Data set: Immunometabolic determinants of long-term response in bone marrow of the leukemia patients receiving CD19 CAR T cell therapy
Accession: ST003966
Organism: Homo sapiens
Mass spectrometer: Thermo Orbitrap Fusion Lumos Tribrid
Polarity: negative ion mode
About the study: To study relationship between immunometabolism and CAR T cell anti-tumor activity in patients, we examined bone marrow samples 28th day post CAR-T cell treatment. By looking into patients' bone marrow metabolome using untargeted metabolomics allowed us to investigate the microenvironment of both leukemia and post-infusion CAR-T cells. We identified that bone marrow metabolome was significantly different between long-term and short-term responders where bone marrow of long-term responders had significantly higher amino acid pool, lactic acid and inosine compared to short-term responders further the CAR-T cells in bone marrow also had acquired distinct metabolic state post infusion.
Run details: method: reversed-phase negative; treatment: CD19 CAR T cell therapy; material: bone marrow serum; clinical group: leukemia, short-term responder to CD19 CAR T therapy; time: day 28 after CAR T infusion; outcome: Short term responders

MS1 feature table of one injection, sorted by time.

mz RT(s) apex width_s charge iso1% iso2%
593.044 759 6.7e5 29 - - -
422.990 759 6.5e5 43 - - -
204.989 759 6.1e5 77 - - -
304.985 759 5.3e5 128 - - -
328.986 759 4.9e5 108 - - -
563.034 759 4.9e5 32 - - -
142.993 759 4.7e5 90 - - -
294.983 759 4.3e5 76 - - -
503.034 759 4.1e5 4 - - -
258.982 759 3.8e5 8 - - -
531.047 759 3.0e5 31 - - -
436.987 760 1.2e6 50 - - -
326.188 760 1.1e6 16 - - -
430.996 760 1.1e6 123 - - -
348.992 760 9.0e5 77 - - -
474.984 760 5.6e5 32 - - -
454.977 760 5.2e5 21 - - -
705.022 760 4.9e5 8 - - -
621.039 760 4.9e5 26 - - -
390.983 760 4.7e5 43 - - -
380.979 760 3.6e5 4 - - -
465.305 760 3.5e5 18 - - -
478.996 760 1.1e6 37 - - -
477.018 760 1.1e6 56 - - -
428.999 760 1.1e6 56 - - -
360.991 760 7.9e5 65 - - -
386.989 761 1.2e6 126 - - -
276.991 761 1.0e6 112 - - -
581.025 761 7.2e5 30 - - -
663.011 761 5.6e5 5 - - -
715.028 761 4.0e5 4 - - -
719.038 761 3.5e5 9 - - -
437.005 762 1.0e6 48 - - -
516.018 762 4.6e5 9 - - -
353.826 762 3.9e5 4 - - -
601.031 762 1.3e6 27 - - -
434.990 762 1.2e6 33 - - -
511.003 762 1.1e6 38 - - -
583.040 762 1.1e6 32 - - -
180.989 762 5.8e5 52 - - -
394.977 762 5.7e5 26 - - -
727.024 762 4.3e5 5 - - -
356.980 762 4.3e5 7 - - -
116.996 762 4.1e5 62 - - -
393.172 762 3.7e5 7 - - -
611.034 763 1.1e6 33 - - -
534.251 763 9.5e5 8 - - -
615.046 763 8.1e5 20 - - -
134.895 763 7.1e5 9 - - -
404.981 763 5.9e5 81 - - -
464.981 763 4.5e5 9 - - -
596.498 763 6.3e5 11 - - -
643.003 763 3.6e5 5 - - -
370.978 764 5.3e5 26 - - -
579.499 764 4.8e5 31 - - -
555.442 764 3.6e5 2 - - -
483.046 764 3.5e5 5 - - -
617.477 765 4.8e5 3 - - -
665.006 765 4.0e5 7 - - -
205.009 765 3.0e5 4 - - -
369.035 765 3.7e5 4 - - -
180.973 766 3.2e5 4 - - -
212.998 766 3.7e5 7 - - -
378.983 767 5.4e5 38 - - -
549.018 768 9.3e5 29 - - -
589.032 768 6.9e5 39 - - -
513.037 768 4.5e5 14 - - -
456.993 768 1.3e6 37 - - -
485.005 768 1.2e6 43 - - -
661.031 768 1.2e6 20 - - -
461.006 768 1.1e6 122 - - -
567.028 768 1.0e6 30 - - -
557.025 768 9.2e5 36 - - -
643.041 768 8.0e5 24 - - -
665.042 768 7.9e5 21 - - -
492.993 768 6.7e5 34 - - -
707.051 768 6.1e5 16 - - -
533.025 768 5.7e5 23 - - -
673.015 768 5.2e5 14 - - -
647.051 768 5.1e5 13 - - -
707.016 768 4.9e5 8 - - -
464.981 768 4.7e5 6 - - -
224.997 768 3.6e5 5 - - -
511.021 769 8.7e5 33 - - -
489.018 769 8.3e5 32 - - -
444.994 769 8.0e5 43 - - -
316.985 769 6.4e5 77 - - -
591.029 769 5.6e5 41 - - -
309.174 769 4.7e5 6 - - -
265.010 769 4.3e5 70 - - -
206.988 769 4.3e5 78 - - -
529.012 770 9.1e5 34 - - -
420.993 770 8.5e5 66 - - -
599.036 770 7.8e5 29 - - -
208.984 770 4.5e5 36 - - -
173.003 770 3.9e5 10 - - -
509.006 771 1.1e6 37 - - -
577.032 771 9.3e5 27 - - -
220.984 771 7.1e5 77 - - -
551.016 771 5.8e5 13 - - -
507.352 771 5.2e5 10 - - -
737.029 771 5.1e5 8 - - -
641.046 771 5.0e5 8 - - -
751.045 771 4.8e5 5 - - -
162.999 771 4.6e5 54 - - -
242.987 771 3.8e5 4 - - -
535.022 771 1.4e6 37 - - -
595.023 771 1.2e6 25 - - -
651.027 771 1.2e6 21 - - -
571.003 771 1.1e6 22 - - -
572.999 771 1.0e6 12 - - -
603.010 771 9.8e5 24 - - -
541.013 771 9.6e5 35 - - -
617.026 771 9.5e5 24 - - -
573.020 771 8.7e5 27 - - -
675.046 771 8.2e5 23 - - -
681.038 771 6.9e5 20 - - -
543.028 771 6.6e5 29 - - -
725.042 771 6.6e5 16 - - -
392.980 771 6.5e5 18 - - -
743.033 771 6.4e5 19 - - -
631.023 771 5.4e5 7 - - -
235.000 771 5.1e5 85 - - -
428.981 771 4.4e5 17 - - -
293.004 771 3.7e5 10 - - -
130.993 772 9.5e5 54 - - -
475.002 772 9.4e5 39 - - -
539.016 772 8.9e5 31 - - -
593.007 772 8.8e5 23 - - -
448.987 772 8.0e5 35 - - -
561.019 772 7.8e5 23 - - -
671.036 772 7.1e5 20 - - -
146.987 772 6.5e5 78 - - -
631.004 772 6.1e5 22 - - -
715.038 772 5.4e5 12 - - -
162.982 772 5.3e5 39 - - -
584.999 772 5.1e5 14 - - -
465.305 772 4.5e5 5 - - -
739.021 772 4.4e5 7 - - -
116.996 772 4.1e5 8 - - -
581.007 773 1.2e6 21 - - -
543.009 773 1.2e6 28 - - -
487.002 773 9.7e5 28 - - -
627.030 773 9.7e5 24 - - -
518.990 773 9.6e5 26 - - -
486.984 773 7.6e5 27 - - -
727.024 773 7.6e5 8 - - -
519.009 773 7.4e5 33 - - -
410.990 773 7.1e5 35 - - -
653.007 773 5.9e5 14 - - -
460.987 773 5.8e5 27 - - -
589.013 773 5.6e5 37 - - -
438.984 773 5.4e5 29 - - -
641.026 773 5.1e5 8 - - -
233.004 773 5.0e5 41 - - -
520.986 773 4.5e5 13 - - -
578.990 773 4.4e5 11 - - -
550.996 773 1.3e6 21 - - -
679.021 773 1.3e6 18 - - -
585.019 773 1.2e6 24 - - -
512.999 773 1.2e6 29 - - -
683.032 773 1.1e6 8 - - -
538.997 773 1.1e6 24 - - -
545.025 773 1.1e6 39 - - -
607.023 773 1.1e6 23 - - -
711.027 773 9.8e5 11 - - -
479.015 773 9.7e5 56 - - -
507.009 773 9.7e5 35 - - -
502.996 773 9.7e5 27 - - -
442.996 773 9.6e5 34 - - -
567.009 773 9.5e5 21 - - -
194.988 773 9.4e5 48 - - -
559.003 773 9.2e5 22 - - -
528.993 773 9.1e5 24 - - -
625.013 773 9.0e5 20 - - -
491.016 773 8.7e5 55 - - -
514.996 773 8.3e5 30 - - -
482.990 773 8.1e5 27 - - -
657.020 773 8.0e5 18 - - -
609.019 773 7.7e5 22 - - -
452.981 773 7.1e5 23 - - -
695.017 773 7.1e5 9 - - -
598.997 773 7.0e5 14 - - -
494.991 773 6.9e5 31 - - -
250.995 773 6.8e5 65 - - -
501.018 773 6.7e5 41 - - -
521.025 773 6.5e5 32 - - -
687.033 773 6.3e5 6 - - -
655.024 773 6.0e5 19 - - -
741.039 773 5.9e5 21 - - -
757.048 773 5.6e5 5 - - -
697.046 773 5.6e5 22 - - -
462.984 773 5.6e5 23 - - -
556.987 773 5.3e5 7 - - -
574.996 773 5.2e5 5 - - -
631.042 773 4.9e5 23 - - -
593.026 773 4.9e5 23 - - -
180.973 773 4.7e5 6 - - -
761.023 773 4.4e5 5 - - -
565.032 773 4.3e5 5 - - -
564.993 773 4.2e5 8 - - -
775.036 773 4.2e5 5 - - -
587.036 773 3.9e5 8 - - -
311.014 773 3.4e5 4 - - -
553.013 774 1.4e6 26 - - -
495.009 774 1.3e6 35 - - -
527.015 774 1.3e6 35 - - -
497.006 774 1.2e6 33 - - -
545.006 774 1.2e6 23 - - -
613.013 774 1.2e6 11 - - -
452.999 774 1.1e6 46 - - -
464.999 774 1.1e6 40 - - -
517.012 774 1.1e6 35 - - -
637.012 774 1.1e6 10 - - -
575.016 774 1.0e6 29 - - -
540.993 774 1.0e6 11 - - -
645.021 774 1.0e6 10 - - -
484.987 774 9.7e5 21 - - -
424.987 774 9.4e5 33 - - -
560.999 774 9.2e5 27 - - -
665.006 774 9.1e5 7 - - -
547.003 774 9.0e5 23 - - -
605.027 774 8.9e5 10 - - -
526.997 774 8.5e5 25 - - -
525.000 774 8.4e5 25 - - -
470.989 774 8.3e5 24 - - -
454.996 774 8.3e5 35 - - -
663.011 774 7.9e5 10 - - -
600.994 774 7.8e5 8 - - -
496.987 774 7.8e5 24 - - -
623.017 774 7.6e5 24 - - -
562.996 774 7.6e5 21 - - -
530.990 774 7.5e5 22 - - -
639.029 774 7.4e5 22 - - -
633.000 774 7.4e5 10 - - -
709.033 774 7.3e5 13 - - -
192.989 774 7.2e5 38 - - -
552.993 774 7.2e5 16 - - -
689.026 774 7.1e5 19 - - -
595.002 774 7.1e5 19 - - -
599.016 774 7.0e5 22 - - -
691.044 774 7.0e5 13 - - -
537.000 774 7.0e5 13 - - -
621.000 774 6.3e5 10 - - -
627.008 774 6.0e5 16 - - -
731.036 774 5.6e5 7 - - -
675.010 774 5.6e5 8 - - -
773.046 774 5.6e5 4 - - -
576.993 774 5.5e5 12 - - -
498.984 774 5.4e5 27 - - -
609.000 774 5.4e5 5 - - -
721.032 774 4.8e5 11 - - -
643.004 774 4.7e5 9 - - -
265.010 774 4.6e5 4 - - -
717.019 774 4.6e5 8 - - -
553.032 774 4.2e5 18 - - -
575.035 774 4.1e5 10 - - -
516.994 774 1.3e6 23 - - -
605.006 774 1.2e6 11 - - -
226.995 774 1.2e6 77 - - -
549.000 774 1.2e6 22 - - -
633.036 774 1.1e6 22 - - -
311.169 774 1.1e6 20 - - -
480.993 774 1.1e6 35 - - -
669.018 774 1.0e6 11 - - -
477.000 774 1.0e6 35 - - -
459.009 774 9.7e5 72 - - -
535.002 774 9.7e5 22 - - -
693.037 774 9.3e5 20 - - -
635.016 774 9.2e5 21 - - -
577.012 774 9.2e5 26 - - -
667.023 774 8.0e5 19 - - -
649.032 774 7.9e5 21 - - -
659.037 774 7.9e5 23 - - -
508.987 774 7.8e5 18 - - -
697.012 774 7.8e5 9 - - -
506.990 774 7.7e5 24 - - -
699.030 774 7.5e5 10 - - -
571.023 774 7.0e5 20 - - -
557.006 774 6.9e5 28 - - -
504.993 774 6.2e5 27 - - -
244.985 774 6.2e5 77 - - -
450.984 774 5.9e5 24 - - -
766.540 774 5.8e5 8 - - -
566.990 774 5.7e5 19 - - -
705.023 774 5.6e5 10 - - -
257.005 774 5.5e5 49 - - -
476.980 774 5.3e5 12 - - -
701.022 774 5.3e5 13 - - -
200.998 774 5.2e5 29 - - -
621.039 774 5.0e5 5 - - -
769.034 774 5.0e5 3 - - -
617.005 774 5.0e5 3 - - -
472.987 774 4.9e5 35 - - -
733.027 774 4.8e5 11 - - -
542.990 774 4.5e5 14 - - -
723.015 774 4.3e5 2 - - -
236.979 774 4.2e5 60 - - -
369.174 775 1.2e6 5 - - -
591.010 775 9.0e5 18 - - -
498.290 775 7.9e5 6 - - -
218.988 775 7.8e5 78 - - -
677.027 775 7.8e5 23 - - -
579.009 775 6.7e5 11 - - -
384.935 775 6.5e5 5 - - -
365.140 775 6.3e5 2 - - -
610.997 775 5.5e5 6 - - -
729.017 775 5.4e5 7 - - -
479.284 775 5.0e5 5 - - -
568.986 775 4.3e5 10 - - -
248.960 775 1.3e6 8 - - -
316.948 775 9.1e5 7 - - -
143.071 776 4.5e5 2 - - -
478.830 777 1.3e6 2 1 29 -
477.833 777 9.7e5 2 - - -
476.835 777 9.3e5 2 - - -
260.916 777 8.1e5 4 - - -
136.895 777 4.7e5 2 - - -
421.227 777 4.1e5 4 - - -
556.778 778 1.3e6 2 - - -
626.762 778 9.6e5 3 - - -
390.842 778 9.5e5 4 - - -
261.914 778 9.3e5 15 - - -
330.831 778 6.6e5 3 - - -
334.824 778 5.8e5 11 - - -
776.688 778 3.8e5 2 - - -
775.691 778 3.7e5 3 - - -
773.694 778 2.4e5 4 - - -
359.845 778 2.3e5 9 - - -
217.924 778 2.3e5 4 - - -
409.845 778 1.3e6 9 - - -
706.705 778 1.2e6 6 - - -
331.829 778 1.2e6 11 - - -
483.776 778 1.1e6 7 - - -
707.703 778 9.6e5 6 - - -
296.870 778 9.5e5 8 - - -
708.701 778 8.7e5 6 - - -
346.850 778 8.2e5 6 - - -
557.776 778 7.8e5 7 - - -
705.707 778 7.6e5 5 - - -
333.825 778 7.4e5 11 - - -
709.700 778 7.0e5 5 1 51 29
854.635 778 5.7e5 5 - - -
481.756 778 5.4e5 8 - - -
411.841 778 5.2e5 9 - - -
250.864 778 5.2e5 7 - - -
678.710 778 5.0e5 5 - - -
206.874 778 4.5e5 6 - - -
479.760 778 4.2e5 5 - - -
680.706 778 4.1e5 6 - - -
196.922 778 4.0e5 9 - - -
208.870 778 4.0e5 8 - - -
704.709 778 3.8e5 3 - - -
858.627 778 3.8e5 5 1 80 -
629.688 778 3.7e5 5 - - -
853.637 778 3.5e5 4 - - -
150.916 778 3.5e5 8 - - -
682.703 778 3.1e5 7 - - -
487.768 778 2.9e5 7 - - -
300.862 778 2.9e5 5 - - -
665.675 778 2.8e5 8 - - -
483.753 778 2.7e5 7 - - -
150.934 779 7.6e5 9 - - -
855.634 779 6.5e5 5 1 82 79
744.621 779 3.2e5 4 - - -
827.637 779 2.4e5 6 - - -
714.680 779 2.2e5 2 - - -
861.615 779 2.2e5 2 - - -
562.719 779 2.1e5 5 - - -
785.650 780 1.4e6 5 - - -
935.577 780 5.9e5 5 - - -
347.850 780 5.3e5 8 - - -
934.579 780 3.7e5 4 - - -
787.147 780 3.4e5 3 - - -
788.145 780 3.2e5 4 - - -
130.940 780 3.1e5 9 - - -
759.651 780 2.3e5 5 - - -
610.722 780 2.1e5 5 - - -
826.639 780 2.0e5 4 - - -
778.616 780 1.9e5 2 - - -
563.718 780 9.0e5 7 - - -
937.573 780 7.8e5 5 1 80 59
936.575 780 7.8e5 4 - - -
789.144 780 3.6e5 4 - - -
863.109 780 3.6e5 4 2 85 -
711.650 780 3.5e5 5 - - -
207.872 780 3.3e5 8 - - -
486.790 780 3.2e5 8 - - -
774.148 780 3.0e5 3 2 76 -
782.631 780 3.0e5 6 1 79 -
747.614 780 2.9e5 6 - - -
828.636 780 2.6e5 8 - - -
860.578 780 2.6e5 4 - - -
612.718 780 2.2e5 6 - - -
938.072 780 2.1e5 3 1 72 -
299.863 781 1.1e6 8 - - -
863.572 781 8.2e5 5 1 65 43
712.648 781 8.0e5 6 - - -
119.926 781 6.5e5 10 - - -
862.573 781 6.3e5 5 - - -
